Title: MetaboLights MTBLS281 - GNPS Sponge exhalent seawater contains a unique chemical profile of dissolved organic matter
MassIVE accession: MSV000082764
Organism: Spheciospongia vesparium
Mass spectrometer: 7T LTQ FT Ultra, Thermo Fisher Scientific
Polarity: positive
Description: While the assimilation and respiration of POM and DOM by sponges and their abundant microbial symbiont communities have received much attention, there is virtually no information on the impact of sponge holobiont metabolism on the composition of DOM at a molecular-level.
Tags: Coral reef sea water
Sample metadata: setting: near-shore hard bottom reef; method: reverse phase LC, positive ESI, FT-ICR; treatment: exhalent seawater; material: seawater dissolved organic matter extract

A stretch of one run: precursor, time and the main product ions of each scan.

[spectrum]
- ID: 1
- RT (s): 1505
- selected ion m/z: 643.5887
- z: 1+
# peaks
258.2878 / 7 | 274.1703 / 9 | 275.3015 / 22 | 288.3018 / 9 | 346.2835 / 12 |
356.3342 / 26 | 361.3307 / 31 | 365.1953 / 11 | 367.1872 / 19 | 369.2369 / 12 |
401.3077 / 18 | 427.2132 / 10 | 437.2242 / 25 | 458.1594 / 20 | 459.2977 / 45 |
477.2500 / 13 | 481.3570 / 25 | 496.9158 / 19 | 499.3003 / 5 | 515.4456 / 10 |
517.2159 / 26 | 520.9946 / 15 | 541.3704 / 13 | 556.8660 / 16 | 570.3627 / 7 |
571.4410 / 7 | 583.1557 / 24 | 585.5056 / 15 | 597.2858 / 7 | 599.1807 / 53 |
600.2873 / 17 | 607.2036 / 16 | 608.2589 / 39 | 614.7584 / 33 | 625.1843 / 19 |
626.0669 / 100

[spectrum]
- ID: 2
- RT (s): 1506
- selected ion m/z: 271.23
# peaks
93.0721 / 4 | 95.0045 / 4 | 122.9958 / 6 | 134.8272 / 3 | 140.9980 / 3 |
151.0621 / 3 | 155.1724 / 4 | 159.1215 / 4 | 161.1686 / 11 | 163.0950 / 3 |
170.0931 / 6 | 175.0094 / 4 | 178.0541 / 3 | 181.1121 / 5 | 196.9484 / 3 |
203.2398 / 3 | 206.8027 / 10 | 211.1598 / 11 | 212.1788 / 11 | 214.9422 / 4 |
216.9014 / 4 | 225.2554 / 17 | 226.2439 / 5 | 227.1619 / 5 | 228.2260 / 9 |
229.1260 / 4 | 230.1491 / 5 | 235.2159 / 19 | 239.0650 / 29 | 242.0167 / 4 |
243.0990 / 35 | 244.2019 / 7 | 253.0940 / 100 | 254.2076 / 21 | 256.1635 / 13 |
257.1062 / 8

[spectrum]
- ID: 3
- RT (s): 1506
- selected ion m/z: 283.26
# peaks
95.0145 / 3 | 109.0368 / 4 | 135.1222 / 3 | 146.1602 / 3 | 149.1031 / 7 |
157.1360 / 5 | 159.1462 / 6 | 165.1492 / 6 | 169.1507 / 6 | 170.8664 / 4 |
191.2319 / 3 | 201.1357 / 5 | 209.1831 / 6 | 216.0746 / 3 | 219.0849 / 4 |
222.1541 / 5 | 223.0985 / 5 | 225.1443 / 6 | 227.1723 / 12 | 230.1398 / 2 |
233.1804 / 8 | 236.1624 / 5 | 237.1064 / 14 | 238.2041 / 7 | 239.1550 / 16 |
239.9403 / 7 | 241.1889 / 27 | 242.1893 / 9 | 247.2906 / 20 | 251.1744 / 48 |
255.1981 / 16 | 255.9129 / 9 | 265.1761 / 100 | 266.0029 / 30 | 268.0965 / 9 |
268.9120 / 6

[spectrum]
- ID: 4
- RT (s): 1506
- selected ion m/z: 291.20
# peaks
149.0592 / 2 | 151.0318 / 2 | 167.1704 / 2 | 179.1692 / 6 | 181.0474 / 4 |
188.1330 / 3 | 190.1869 / 5 | 191.0869 / 4 | 195.0176 / 3 | 198.9810 / 4 |
203.1373 / 11 | 206.1593 / 2 | 213.0535 / 3 | 216.1290 / 2 | 218.2115 / 3 |
220.1801 / 4 | 222.8935 / 4 | 227.8547 / 4 | 231.1317 / 3 | 231.9714 / 8 |
233.1094 / 5 | 234.9731 / 100 | 241.0220 / 4 | 244.2017 / 3 | 246.0909 / 7 |
247.1872 / 8 | 248.2414 / 3 | 249.2000 / 16 | 249.9768 / 11 | 255.1026 / 3 |
259.0794 / 60 | 263.2539 / 13 | 264.2107 / 5 | 272.2397 / 3 | 273.1378 / 57 |
274.2242 / 20

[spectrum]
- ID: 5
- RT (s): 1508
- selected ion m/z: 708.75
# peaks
310.3445 / 22 | 317.0437 / 26 | 375.4503 / 7 | 377.0527 / 19 | 399.3784 / 11 |
410.3005 / 8 | 429.4528 / 11 | 433.3799 / 10 | 450.1764 / 16 | 473.3293 / 9 |
509.0539 / 9 | 521.2107 / 10 | 523.3906 / 16 | 534.8648 / 11 | 548.5362 / 14 |
551.4033 / 23 | 563.8666 / 16 | 588.5652 / 14 | 601.0535 / 8 | 627.6189 / 13 |
629.0712 / 17 | 637.1615 / 14 | 648.8522 / 12 | 650.2836 / 23 | 662.2892 / 48 |
664.1570 / 11 | 667.2987 / 33 | 668.4047 / 15 | 673.1122 / 13 | 673.6389 / 35 |
676.2738 / 8 | 679.0785 / 11 | 689.6661 / 13 | 690.3225 / 100 | 690.8788 / 76 |
691.4236 / 28

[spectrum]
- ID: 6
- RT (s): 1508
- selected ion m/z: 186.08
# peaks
56.9740 / 5 | 88.0718 / 7 | 98.0565 / 9 | 98.9733 / 3 | 103.9175 / 3 |
116.0379 / 2 | 125.9625 / 30 | 127.0517 / 15 | 130.0365 / 7 | 138.0674 / 12 |
139.9579 / 2 | 141.0839 / 7 | 144.0272 / 63 | 145.0856 / 3 | 157.0128 / 6 |
158.0382 / 11 | 159.0352 / 3 | 164.8449 / 9 | 168.0091 / 100 | 168.9986 / 12

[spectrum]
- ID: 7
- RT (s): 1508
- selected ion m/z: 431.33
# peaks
164.0073 / 2 | 216.8309 / 3 | 219.1748 / 3 | 273.0923 / 3 | 303.1415 / 4 |
304.3772 / 5 | 313.1974 / 2 | 317.9855 / 3 | 321.1157 / 2 | 346.0526 / 4 |
359.1311 / 3 | 362.8494 / 4 | 371.1740 / 8 | 372.3875 / 7 | 373.2670 / 9 |
386.3187 / 2 | 387.1266 / 9 | 393.1562 / 3 | 395.1195 / 4 | 400.1025 / 5 |
403.0273 / 2 | 404.4213 / 3 | 413.1742 / 100 | 414.2226 / 13

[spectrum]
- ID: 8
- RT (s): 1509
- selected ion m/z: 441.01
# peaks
161.1447 / 7 | 188.1503 / 9 | 226.0138 / 8 | 267.1256 / 10 | 296.0822 / 10 |
300.2014 / 9 | 309.1786 / 9 | 323.3050 / 10 | 332.2226 / 16 | 352.3892 / 19 |
359.2175 / 8 | 361.2380 / 7 | 368.2810 / 12 | 369.1375 / 26 | 378.2354 / 7 |
380.2701 / 30 | 380.9318 / 9 | 382.2702 / 8 | 384.4171 / 13 | 394.2497 / 20 |
395.1253 / 10 | 396.0999 / 25 | 397.1069 / 12 | 398.2778 / 19 | 404.1558 / 11 |
404.8346 / 9 | 405.3663 / 14 | 408.1443 / 9 | 411.9538 / 11 | 413.1664 / 9 |
414.0326 / 8 | 422.0672 / 48 | 422.7026 / 14 | 423.2112 / 100 | 423.9755 / 12 |
425.9343 / 10

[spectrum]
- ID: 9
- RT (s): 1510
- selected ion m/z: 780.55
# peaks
251.1548 / 47 | 336.1290 / 9 | 337.1357 / 30 | 340.3133 / 44 | 377.0462 / 13 |
410.1150 / 20 | 413.2015 / 33 | 443.2183 / 11 | 473.0445 / 20 | 493.2173 / 10 |
563.2411 / 21 | 580.5001 / 23 | 592.1717 / 21 | 597.4134 / 35 | 620.6219 / 30 |
622.4396 / 12 | 624.8976 / 42 | 628.2759 / 17 | 644.1347 / 53 | 649.9158 / 26 |
653.3947 / 40 | 659.9803 / 31 | 661.2479 / 34 | 663.3314 / 17 | 664.6305 / 14 |
673.9999 / 21 | 679.3277 / 31 | 712.1342 / 14 | 721.4020 / 80 | 724.7482 / 19 |
733.4025 / 29 | 734.2787 / 27 | 735.8374 / 62 | 745.3379 / 47 | 762.2167 / 100 |
763.2875 / 18

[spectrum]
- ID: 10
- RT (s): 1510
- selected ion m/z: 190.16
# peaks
60.0012 / 14 | 93.9466 / 5 | 97.9423 / 4 | 108.1153 / 11 | 109.0250 / 5 |
110.0619 / 9 | 120.0967 / 11 | 121.0712 / 12 | 122.0081 / 6 | 123.0435 / 11 |
124.0376 / 5 | 125.8978 / 17 | 130.1724 / 8 | 134.0465 / 39 | 135.0537 / 12 |
144.1373 / 20 | 145.9083 / 33 | 146.9837 / 6 | 147.9882 / 55 | 149.0045 / 74 |
150.1009 / 9 | 161.1185 / 9 | 162.0563 / 58 | 163.1554 / 27 | 165.0533 / 3 |
172.0555 / 100 | 173.0163 / 25 | 174.1393 / 9 | 175.2058 / 39

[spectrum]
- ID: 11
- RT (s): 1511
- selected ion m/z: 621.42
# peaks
217.1664 / 2 | 228.9832 / 3 | 239.2486 / 3 | 314.1481 / 3 | 370.2608 / 2 |
411.3671 / 2 | 427.4030 / 2 | 433.9474 / 2 | 444.2329 / 4 | 448.2905 / 6 |
469.4149 / 2 | 490.6721 / 4 | 494.4104 / 3 | 504.7296 / 7 | 505.4830 / 3 |
507.9459 / 2 | 517.3198 / 5 | 521.3931 / 3 | 523.2287 / 2 | 539.7519 / 4 |
541.9549 / 6 | 543.4090 / 3 | 547.3149 / 2 | 549.2226 / 3 | 553.5089 / 3 |
563.1934 / 3 | 575.2537 / 4 | 579.5007 / 3 | 585.1884 / 6 | 588.5177 / 6 |
593.1829 / 2 | 602.4806 / 2 | 603.0312 / 7 | 603.5394 / 6 | 604.1398 / 9 |
621.4139 / 100

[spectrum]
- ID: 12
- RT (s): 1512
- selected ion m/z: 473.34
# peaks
168.0638 / 4 | 194.9734 / 5 | 200.9905 / 4 | 213.0554 / 3 | 243.1179 / 3 |
277.0119 / 3 | 283.2440 / 4 | 291.1708 / 6 | 307.2331 / 7 | 309.2703 / 4 |
326.9087 / 4 | 328.7891 / 3 | 345.1400 / 3 | 347.1316 / 11 | 349.0596 / 4 |
357.2958 / 3 | 359.0320 / 3 | 377.4043 / 3 | 382.0995 / 4 | 393.0421 / 3 |
399.3280 / 7 | 402.2742 / 3 | 405.2542 / 3 | 411.3593 / 8 | 411.9377 / 3 |
413.2389 / 100 | 426.8465 / 6 | 427.4809 / 10 | 429.0283 / 6 | 430.2448 / 7 |
431.1704 / 94 | 435.3243 / 5 | 437.1519 / 6 | 445.1083 / 9 | 455.2047 / 40 |
456.2804 / 28

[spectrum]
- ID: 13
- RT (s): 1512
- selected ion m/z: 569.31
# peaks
162.2087 / 24 | 268.1718 / 17 | 282.0991 / 21 | 290.2580 / 19 | 351.3081 / 39 |
370.2643 / 20 | 371.1967 / 23 | 395.3186 / 33 | 399.1476 / 16 | 407.8037 / 57 |
410.2489 / 17 | 415.3335 / 28 | 418.2882 / 21 | 423.3209 / 16 | 429.9324 / 19 |
432.3675 / 30 | 437.5000 / 24 | 440.9853 / 30 | 454.2557 / 29 | 463.1942 / 34 |
481.2477 / 31 | 485.0665 / 17 | 498.2037 / 22 | 508.5185 / 32 | 510.5726 / 16 |
511.4536 / 27 | 512.3893 / 24 | 519.0818 / 17 | 523.3826 / 40 | 525.2890 / 100 |
526.3138 / 17 | 533.2897 / 32 | 540.4046 / 19 | 550.6254 / 37 | 551.3310 / 70 |
552.1594 / 49

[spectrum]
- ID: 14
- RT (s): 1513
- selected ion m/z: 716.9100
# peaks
273.9690 / 28 | 313.1175 / 9 | 345.2207 / 29 | 371.3862 / 29 | 411.1245 / 8 |
443.2728 / 7 | 454.2500 / 3 | 463.4863 / 16 | 495.1364 / 7 | 530.6332 / 24 |
541.1224 / 16 | 547.0463 / 9 | 564.5192 / 23 | 588.3627 / 10 | 592.2786 / 11 |
599.0063 / 17 | 617.1551 / 12 | 619.3475 / 19 | 630.5374 / 7 | 631.6348 / 29 |
641.1454 / 45 | 645.4532 / 32 | 649.0145 / 32 | 652.5812 / 31 | 658.5834 / 3 |
659.2116 / 11 | 662.2791 / 13 | 671.7878 / 10 | 677.3851 / 29 | 681.3664 / 11 |
682.6693 / 14 | 698.2124 / 100 | 699.0535 / 19 | 707.9619 / 31

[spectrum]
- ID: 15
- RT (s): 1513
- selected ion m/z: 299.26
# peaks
107.0101 / 3 | 163.9205 / 6 | 171.2014 / 4 | 172.1737 / 4 | 175.9783 / 7 |
190.1312 / 3 | 200.1952 / 5 | 209.0863 / 4 | 211.0183 / 3 | 213.1702 / 6 |
216.0211 / 5 | 222.2539 / 3 | 225.1435 / 4 | 226.0932 / 3 | 227.1907 / 11 |
228.0650 / 5 | 229.8893 / 3 | 231.0903 / 3 | 239.1042 / 5 | 240.0707 / 25 |
241.1709 / 3 | 243.1470 / 6 | 253.0981 / 17 | 254.2959 / 9 | 255.1152 / 11 |
257.1965 / 13 | 258.2405 / 10 | 263.1823 / 28 | 267.2949 / 12 | 268.7108 / 3 |
271.2028 / 14 | 272.1674 / 11 | 273.0585 / 3 | 281.0861 / 100 | 282.2034 / 22 |
297.2117 / 4

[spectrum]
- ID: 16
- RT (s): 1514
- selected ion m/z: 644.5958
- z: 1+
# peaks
189.1337 / 30 | 205.1621 / 16 | 248.0979 / 23 | 251.1141 / 14 | 310.3060 / 26 |
330.0850 / 25 | 349.3152 / 19 | 363.3308 / 13 | 372.0981 / 34 | 375.0999 / 20 |
388.2516 / 24 | 402.9608 / 19 | 425.3093 / 23 | 439.4032 / 26 | 489.1624 / 19 |
518.8699 / 15 | 551.2259 / 24 | 556.7385 / 30 | 564.1451 / 19 | 570.4566 / 15 |
576.1187 / 45 | 576.9040 / 23 | 589.0372 / 17 | 598.0629 / 100 | 599.1072 / 50 |
599.9274 / 44 | 601.3986 / 40 | 602.1599 / 18 | 603.4872 / 28 | 608.1819 / 75 |
612.1466 / 58 | 613.2996 / 47 | 614.3737 / 18 | 626.2347 / 29 | 626.7628 / 85 |
627.3008 / 68

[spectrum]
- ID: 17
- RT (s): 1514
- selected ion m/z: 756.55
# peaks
258.2599 / 28 | 282.1163 / 33 | 312.0669 / 31 | 326.2831 / 35 | 340.2774 / 19 |
348.2036 / 29 | 351.2871 / 38 | 370.0920 / 31 | 399.2310 / 29 | 413.1367 / 52 |
481.2692 / 68 | 490.1150 / 45 | 492.1957 / 24 | 514.3906 / 57 | 542.4623 / 20 |
580.4448 / 27 | 582.9692 / 39 | 602.0800 / 25 | 606.4773 / 50 | 624.5615 / 42 |
636.2778 / 30 | 641.4948 / 23 | 651.3355 / 88 | 674.3110 / 33 | 676.7570 / 28 |
684.2206 / 11 | 692.7799 / 17 | 697.3585 / 100 | 706.1650 / 33 | 710.0298 / 45 |
713.3344 / 62 | 715.2295 / 49 | 722.5791 / 79 | 738.1105 / 15 | 738.6496 / 56 |
739.4646 / 17

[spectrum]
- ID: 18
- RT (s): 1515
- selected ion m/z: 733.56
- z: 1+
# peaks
225.1719 / 18 | 257.2874 / 11 | 414.1458 / 29 | 418.0074 / 17 | 425.3798 / 9 |
427.2957 / 24 | 441.3322 / 41 | 461.1576 / 17 | 477.1609 / 31 | 515.1342 / 19 |
540.2164 / 25 | 573.8256 / 15 | 583.0636 / 18 | 598.2960 / 9 | 601.2051 / 15 |
618.2995 / 12 | 620.1199 / 13 | 635.1970 / 15 | 646.2684 / 25 | 651.1981 / 11 |
661.4578 / 14 | 664.3625 / 11 | 665.1332 / 11 | 673.0526 / 54 | 673.6115 / 9 |
676.8657 / 15 | 686.9414 / 34 | 689.2078 / 12 | 698.5032 / 24 | 703.3918 / 44 |
708.2097 / 11 | 709.9182 / 35 | 714.7662 / 44 | 715.4534 / 100 | 717.4483 / 15 |
724.5889 / 11

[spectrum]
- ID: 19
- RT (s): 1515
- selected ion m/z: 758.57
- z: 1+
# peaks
276.7791 / 37 | 287.2855 / 21 | 361.3445 / 64 | 376.1085 / 26 | 382.9720 / 15 |
395.1956 / 15 | 396.9460 / 24 | 407.0850 / 46 | 414.2195 / 32 | 440.3796 / 14 |
453.0753 / 25 | 455.1667 / 10 | 457.2957 / 25 | 460.1961 / 34 | 473.0642 / 44 |
531.0733 / 22 | 535.2500 / 5 | 539.1661 / 53 | 556.2805 / 14 | 594.5886 / 30 |
641.3978 / 51 | 690.0000 / 4 | 696.3403 / 51 | 699.0950 / 65 | 705.3057 / 51 |
712.2532 / 65 | 713.1018 / 100 | 714.7927 / 17 | 731.3885 / 14 | 740.7826 / 20

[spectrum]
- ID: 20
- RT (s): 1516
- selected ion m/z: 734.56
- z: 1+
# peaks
329.1176 / 14 | 332.1195 / 9 | 370.4167 / 5 | 380.7611 / 36 | 402.2848 / 33 |
410.3173 / 42 | 412.1140 / 16 | 426.3585 / 61 | 455.0712 / 33 | 472.1259 / 100 |
478.4995 / 26 | 491.0000 / 4 | 508.4725 / 34 | 551.3334 / 3 | 557.1256 / 23 |
590.4128 / 19 | 597.3051 / 11 | 606.9167 / 3 | 621.3334 / 5 | 628.5103 / 26 |
635.2960 / 11 | 653.8051 / 35 | 654.4256 / 33 | 661.7090 / 22 | 662.3217 / 35 |
675.3343 / 53 | 676.3636 / 18 | 676.9023 / 60 | 687.9236 / 75 | 688.9291 / 82 |
690.4548 / 25 | 703.1752 / 25 | 705.8643 / 31 | 716.3747 / 61

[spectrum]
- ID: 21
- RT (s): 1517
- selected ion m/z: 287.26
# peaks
116.0288 / 4 | 125.1509 / 3 | 134.8561 / 7 | 147.1076 / 11 | 151.1456 / 3 |
159.1841 / 14 | 159.9699 / 4 | 163.0208 / 4 | 172.1534 / 3 | 174.1948 / 6 |
186.0247 / 19 | 188.1739 / 5 | 199.2167 / 8 | 200.1296 / 3 | 201.0788 / 8 |
202.8961 / 5 | 205.2220 / 4 | 215.1324 / 4 | 216.0652 / 4 | 217.0028 / 10 |
228.0699 / 11 | 229.2676 / 11 | 231.0974 / 7 | 241.1550 / 27 | 242.2345 / 8 |
243.1217 / 15 | 245.1035 / 23 | 251.0307 / 6 | 255.1948 / 11 | 256.1565 / 4 |
259.0576 / 24 | 269.1433 / 100 | 270.1480 / 26 | 271.0599 / 11 | 272.1136 / 5 |
273.1539 / 4

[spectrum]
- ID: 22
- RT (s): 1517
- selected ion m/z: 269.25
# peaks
123.1586 / 2 | 135.1343 / 3 | 138.9196 / 2 | 149.0883 / 4 | 157.1109 / 2 |
163.0907 / 2 | 171.1155 / 3 | 185.1681 / 5 | 195.1560 / 4 | 199.1479 / 3 |
209.2133 / 3 | 213.0879 / 6 | 219.1887 / 36 | 227.2475 / 2 | 237.1782 / 100 |
241.0477 / 5 | 251.0796 / 10 | 252.1140 / 3

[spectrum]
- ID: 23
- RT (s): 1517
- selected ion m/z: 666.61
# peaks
289.1565 / 17 | 307.9785 / 15 | 325.3694 / 14 | 329.1636 / 11 | 342.9948 / 11 |
363.2010 / 11 | 370.0041 / 9 | 378.1775 / 14 | 380.9912 / 11 | 393.0751 / 10 |
425.0989 / 12 | 470.4249 / 11 | 487.7556 / 14 | 495.0928 / 10 | 507.0464 / 13 |
512.3112 / 9 | 534.2358 / 13 | 559.9078 / 13 | 584.0873 / 17 | 586.2733 / 20 |
600.2603 / 17 | 602.6982 / 12 | 603.9796 / 10 | 607.0380 / 9 | 607.9875 / 24 |
608.9232 / 19 | 609.4943 / 18 | 623.4948 / 15 | 624.8488 / 16 | 630.9824 / 17 |
634.4843 / 15 | 639.0242 / 18 | 648.1742 / 100 | 649.2252 / 41 | 656.4642 / 14 |
666.6047 / 40

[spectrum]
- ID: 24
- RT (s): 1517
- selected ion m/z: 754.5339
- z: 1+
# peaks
317.1334 / 12 | 330.3138 / 4 | 408.2343 / 9 | 422.1994 / 10 | 448.0580 / 9 |
449.2185 / 12 | 487.2093 / 4 | 491.3365 / 6 | 530.4589 / 13 | 542.9808 / 6 |
552.4105 / 5 | 558.3744 / 4 | 572.5005 / 23 | 591.2188 / 8 | 593.5908 / 8 |
617.1180 / 12 | 623.2562 / 10 | 629.4346 / 8 | 639.3789 / 4 | 644.3076 / 7 |
645.2346 / 6 | 675.3607 / 18 | 678.0546 / 6 | 695.4509 / 21 | 696.5296 / 100 |
697.1599 / 6 | 698.4932 / 4 | 699.0978 / 8 | 710.1528 / 20 | 711.2422 / 18 |
712.3155 / 16 | 718.1987 / 15 | 719.5055 / 4 | 737.3607 / 24 | 738.2415 / 6 |
746.3157 / 8

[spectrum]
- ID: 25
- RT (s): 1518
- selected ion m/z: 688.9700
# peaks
247.0734 / 25 | 357.1295 / 25 | 369.1562 / 27 | 374.4543 / 17 | 388.3027 / 22 |
431.3013 / 29 | 452.0806 / 29 | 453.5399 / 18 | 470.1497 / 17 | 471.0714 / 15 |
473.0940 / 22 | 477.5577 / 18 | 486.0341 / 38 | 494.5215 / 37 | 501.2288 / 17 |
513.3146 / 24 | 521.2175 / 19 | 538.4816 / 18 | 543.2153 / 38 | 591.9575 / 14 |
608.2198 / 19 | 615.3275 / 18 | 620.9707 / 19 | 625.4846 / 26 | 643.2236 / 19 |
644.2490 / 72 | 645.2679 / 64 | 652.3194 / 22 | 652.8994 / 15 | 653.5485 / 27 |
660.2084 / 17 | 661.3428 / 39 | 670.0988 / 100 | 670.8574 / 90 | 671.3694 / 31 |
672.3177 / 28

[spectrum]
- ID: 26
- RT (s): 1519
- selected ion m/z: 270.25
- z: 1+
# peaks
140.1406 / 3 | 151.9004 / 2 | 159.8246 / 6 | 167.1326 / 3 | 168.9648 / 3 |
170.0551 / 4 | 171.9924 / 6 | 196.0704 / 5 | 198.2186 / 3 | 200.1812 / 4 |
201.0654 / 3 | 211.1454 / 4 | 213.0685 / 3 | 214.1867 / 4 | 215.0229 / 2 |
225.2294 / 2 | 226.0787 / 4 | 228.1992 / 3 | 233.9978 / 4 | 237.2019 / 4 |
238.1987 / 100 | 242.2332 / 9 | 243.1594 / 3 | 252.0687 / 27 | 253.2001 / 5 |
255.2127 / 3

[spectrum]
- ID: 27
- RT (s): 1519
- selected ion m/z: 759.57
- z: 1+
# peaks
297.0371 / 5 | 299.2864 / 6 | 381.2535 / 17 | 383.8703 / 12 | 413.0537 / 7 |
429.2780 / 24 | 432.1954 / 35 | 457.3773 / 7 | 480.3822 / 9 | 493.2390 / 16 |
508.3638 / 12 | 523.7062 / 6 | 526.3668 / 5 | 541.4506 / 15 | 545.3745 / 8 |
569.1693 / 12 | 578.3281 / 11 | 583.1995 / 15 | 617.2070 / 10 | 622.7004 / 13 |
634.0832 / 21 | 639.2502 / 9 | 641.9772 / 28 | 653.2169 / 7 | 658.3731 / 8 |
669.5317 / 4 | 701.5390 / 23 | 714.0264 / 11 | 714.9664 / 7 | 716.5349 / 9 |
717.6679 / 29 | 718.2798 / 38 | 721.4167 / 4 | 723.5125 / 13 | 732.0782 / 63 |
741.3374 / 100

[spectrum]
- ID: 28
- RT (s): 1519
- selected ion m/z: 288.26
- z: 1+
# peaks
137.1492 / 3 | 153.1670 / 4 | 164.0438 / 8 | 172.1859 / 6 | 173.1161 / 4 |
177.0415 / 4 | 178.0435 / 7 | 187.9075 / 5 | 190.0007 / 5 | 191.1950 / 4 |
197.0205 / 6 | 200.0338 / 5 | 202.0505 / 3 | 214.1868 / 10 | 215.0227 / 8 |
216.2323 / 8 | 217.0694 / 4 | 218.2639 / 18 | 224.0858 / 4 | 228.2674 / 11 |
229.2171 / 8 | 230.0312 / 5 | 231.2313 / 4 | 232.1301 / 7 | 238.9494 / 5 |
243.1473 / 9 | 244.2992 / 4 | 245.2283 / 16 | 246.1489 / 12 | 247.0884 / 5 |
256.0673 / 6 | 260.1942 / 24 | 261.0176 / 5 | 270.1646 / 100 | 271.1085 / 55 |
285.1016 / 3

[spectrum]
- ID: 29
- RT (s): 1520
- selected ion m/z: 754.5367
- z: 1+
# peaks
264.3328 / 3 | 311.9886 / 5 | 363.2613 / 4 | 367.1717 / 5 | 385.2657 / 4 |
387.0894 / 4 | 408.9900 / 5 | 421.4690 / 6 | 434.2616 / 6 | 439.4944 / 5 |
440.4557 / 2 | 465.4972 / 14 | 475.2134 / 3 | 498.1142 / 4 | 526.1996 / 2 |
551.1674 / 3 | 562.1677 / 9 | 563.4029 / 4 | 564.4115 / 6 | 571.6609 / 23 |
579.3951 / 2 | 585.4489 / 3 | 623.6224 / 3 | 671.0412 / 4 | 683.6108 / 4 |
686.0259 / 3 | 695.0516 / 58 | 695.5677 / 100 | 696.5262 / 8 | 697.3378 / 5 |
701.0300 / 3 | 709.3498 / 6 | 711.2061 / 4 | 712.9457 / 3 | 736.7360 / 8 |
739.3676 / 6

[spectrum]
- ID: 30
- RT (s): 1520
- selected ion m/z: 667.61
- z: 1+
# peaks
316.9790 / 11 | 355.1193 / 11 | 357.1129 / 8 | 369.1948 / 11 | 379.2344 / 18 |
388.1998 / 8 | 439.2631 / 18 | 443.2374 / 17 | 449.3453 / 17 | 460.8428 / 19 |
465.2396 / 16 | 476.3384 / 34 | 491.0349 / 10 | 494.8673 / 10 | 513.5325 / 10 |
525.0820 / 10 | 535.2143 / 21 | 552.8722 / 8 | 555.2003 / 11 | 555.9971 / 14 |
566.5342 / 10 | 578.8693 / 8 | 581.1621 / 9 | 587.2780 / 53 | 598.8140 / 15 |
603.1437 / 21 | 607.4009 / 25 | 609.5846 / 23 | 620.6917 / 21 | 623.3729 / 27 |
624.4616 / 15 | 632.4380 / 14 | 637.0059 / 11 | 649.0540 / 100 | 649.7891 / 24 |
650.5272 / 29

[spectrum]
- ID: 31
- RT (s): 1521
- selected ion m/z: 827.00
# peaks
328.3438 / 38 | 343.3434 / 35 | 362.2944 / 14 | 404.1172 / 19 | 441.9806 / 38 |
461.2666 / 53 | 464.3618 / 19 | 490.1152 / 17 | 507.0641 / 33 | 537.2764 / 18 |
542.3167 / 43 | 544.2806 / 23 | 594.4545 / 32 | 618.4167 / 5 | 639.2031 / 35 |
666.5306 / 20 | 671.4089 / 25 | 698.2485 / 55 | 699.2578 / 28 | 702.7586 / 27 |
710.2219 / 17 | 711.3865 / 15 | 714.2874 / 23 | 733.5688 / 38 | 750.4803 / 49 |
755.6952 / 12 | 763.6341 / 76 | 766.7304 / 98 | 790.7896 / 23 | 798.5015 / 32 |
808.2180 / 100 | 809.2768 / 24

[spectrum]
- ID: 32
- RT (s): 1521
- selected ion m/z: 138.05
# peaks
93.0749 / 10 | 96.0019 / 100 | 109.0833 / 3 | 109.9899 / 21 | 120.0319 / 54 |
120.8564 / 28 | 123.0536 / 13

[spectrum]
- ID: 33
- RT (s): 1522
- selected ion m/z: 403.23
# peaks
217.0328 / 3 | 247.1924 / 3 | 257.2717 / 5 | 269.0786 / 7 | 272.8863 / 8 |
317.0240 / 2 | 328.8117 / 100 | 331.0905 / 2 | 345.2193 / 3 | 349.1490 / 4 |
356.8285 / 4 | 357.3684 / 6 | 360.0292 / 10 | 361.2161 / 4 | 362.1420 / 10 |
367.0589 / 8 | 374.2622 / 4 | 375.2692 / 7 | 384.0721 / 3 | 385.1225 / 34 |
386.0863 / 11 | 403.2339 / 23

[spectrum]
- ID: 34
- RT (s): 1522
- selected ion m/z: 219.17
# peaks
107.0174 / 4 | 108.9848 / 2 | 121.0498 / 7 | 135.0708 / 11 | 136.0309 / 5 |
137.1091 / 4 | 138.0052 / 3 | 145.0693 / 5 | 148.0987 / 5 | 149.1783 / 14 |
150.1416 / 3 | 159.0391 / 3 | 160.0312 / 2 | 161.0617 / 4 | 162.1065 / 6 |
163.1185 / 8 | 173.0222 / 6 | 174.0946 / 8 | 175.1130 / 5 | 176.0613 / 10 |
177.0729 / 19 | 177.9361 / 5 | 188.9538 / 13 | 190.0449 / 4 | 191.1540 / 11 |
192.1373 / 5 | 198.1399 / 5 | 201.1437 / 20 | 202.1545 / 6 | 203.0874 / 100 |
204.1451 / 5 | 205.1498 / 3

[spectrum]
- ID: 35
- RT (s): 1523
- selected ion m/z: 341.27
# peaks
128.8694 / 4 | 180.1383 / 4 | 186.1557 / 4 | 190.2162 / 10 | 205.1846 / 4 |
221.2490 / 4 | 241.0094 / 4 | 244.1287 / 12 | 245.1174 / 4 | 246.9641 / 4 |
253.0215 / 5 | 255.0915 / 7 | 255.8218 / 5 | 269.2796 / 6 | 270.1505 / 4 |
281.3054 / 20 | 283.3354 / 10 | 285.1465 / 12 | 286.2228 / 9 | 295.0826 / 26 |
296.3029 / 17 | 297.2305 / 17 | 298.2299 / 12 | 299.0203 / 10 | 300.3075 / 8 |
305.2838 / 7 | 309.3281 / 8 | 310.1995 / 6 | 311.2831 / 12 | 312.1492 / 7 |
313.2736 / 12 | 313.8869 / 9 | 315.3611 / 7 | 323.1083 / 100 | 324.0379 / 26 |
325.0836 / 4

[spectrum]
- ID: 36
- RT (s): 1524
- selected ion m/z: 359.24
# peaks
110.1306 / 5 | 141.0867 / 3 | 177.1025 / 3 | 190.0340 / 4 | 206.1646 / 4 |
208.2500 / 5 | 219.0718 / 3 | 227.0752 / 4 | 230.0151 / 4 | 232.1009 / 7 |
259.0617 / 9 | 265.2512 / 3 | 267.3129 / 3 | 268.8651 / 3 | 278.0420 / 8 |
280.2675 / 4 | 285.8657 / 5 | 288.0503 / 5 | 298.0609 / 6 | 299.0497 / 9 |
300.0078 / 6 | 302.8259 / 16 | 304.3363 / 8 | 305.1430 / 4 | 313.3075 / 10 |
314.0722 / 5 | 315.2292 / 10 | 317.2670 / 5 | 323.0612 / 15 | 327.2008 / 10 |
331.2259 / 14 | 340.3441 / 6 | 341.0997 / 100 | 342.1368 / 41 | 342.9954 / 7 |
343.7635 / 5

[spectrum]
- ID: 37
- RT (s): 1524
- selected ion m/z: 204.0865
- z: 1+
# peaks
122.1462 / 3 | 125.8918 / 50 | 138.0517 / 11 | 147.9627 / 4 | 158.1122 / 5 |
161.9945 / 12 | 163.0164 / 2 | 167.9060 / 35 | 175.1436 / 3 | 176.1500 / 5 |
185.9754 / 100 | 187.0888 / 8 | 189.0940 / 9

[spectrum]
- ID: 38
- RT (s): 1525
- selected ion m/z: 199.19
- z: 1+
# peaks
69.9497 / 12 | 72.0304 / 4 | 80.9520 / 13 | 83.0095 / 14 | 84.0008 / 20 |
92.9162 / 3 | 94.1253 / 7 | 96.9728 / 7 | 97.9541 / 21 | 100.9718 / 3 |
105.0895 / 21 | 107.0297 / 3 | 108.0390 / 18 | 109.9345 / 10 | 111.1289 / 6 |
111.9369 / 4 | 115.1382 / 6 | 115.8702 / 2 | 122.1084 / 11 | 124.0358 / 4 |
125.8310 / 3 | 127.1173 / 3 | 128.0090 / 5 | 135.1129 / 3 | 139.0530 / 32 |
142.0430 / 7 | 153.1055 / 10 | 155.0404 / 3 | 157.0143 / 24 | 163.0937 / 15 |
165.9447 / 2 | 171.2158 / 11 | 173.0132 / 4 | 181.0302 / 100 | 181.8932 / 21 |
184.1435 / 11

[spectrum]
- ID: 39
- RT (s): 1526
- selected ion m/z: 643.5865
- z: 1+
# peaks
182.9545 / 11 | 204.0842 / 11 | 227.0896 / 13 | 269.2856 / 9 | 275.9148 / 12 |
309.9894 / 15 | 312.1413 / 14 | 343.2174 / 15 | 367.2626 / 9 | 433.7568 / 13 |
454.3664 / 10 | 483.0626 / 27 | 484.0339 / 8 | 489.4949 / 17 | 500.3395 / 8 |
505.1568 / 9 | 511.9886 / 15 | 522.0840 / 10 | 543.0640 / 19 | 545.3973 / 15 |
575.4990 / 11 | 580.4243 / 36 | 583.2892 / 8 | 585.2355 / 22 | 585.8467 / 11 |
589.5852 / 12 | 597.7872 / 19 | 598.9547 / 9 | 599.6830 / 16 | 602.0648 / 13 |
603.3000 / 36 | 606.6741 / 12 | 607.2791 / 40 | 624.9855 / 100 | 625.5103 / 48 |
626.1594 / 26

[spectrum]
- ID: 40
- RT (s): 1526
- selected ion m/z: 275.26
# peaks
88.9617 / 7 | 106.8799 / 26 | 123.1275 / 4 | 145.0373 / 5 | 161.1901 / 4 |
162.1997 / 4 | 163.9944 / 4 | 176.1114 / 5 | 188.1223 / 7 | 189.0248 / 4 |
190.0973 / 6 | 192.2230 / 12 | 199.2023 / 5 | 201.1911 / 4 | 202.2254 / 4 |
210.0866 / 4 | 215.2403 / 11 | 216.0258 / 6 | 217.1539 / 8 | 217.8924 / 4 |
219.1625 / 6 | 229.0332 / 12 | 230.0700 / 9 | 231.1874 / 14 | 233.0194 / 5 |
234.1660 / 4 | 239.0567 / 5 | 241.9266 / 5 | 242.9976 / 7 | 245.1108 / 6 |
246.1344 / 7 | 247.2686 / 19 | 254.9086 / 4 | 257.1340 / 100 | 258.1314 / 26 |
261.1478 / 5
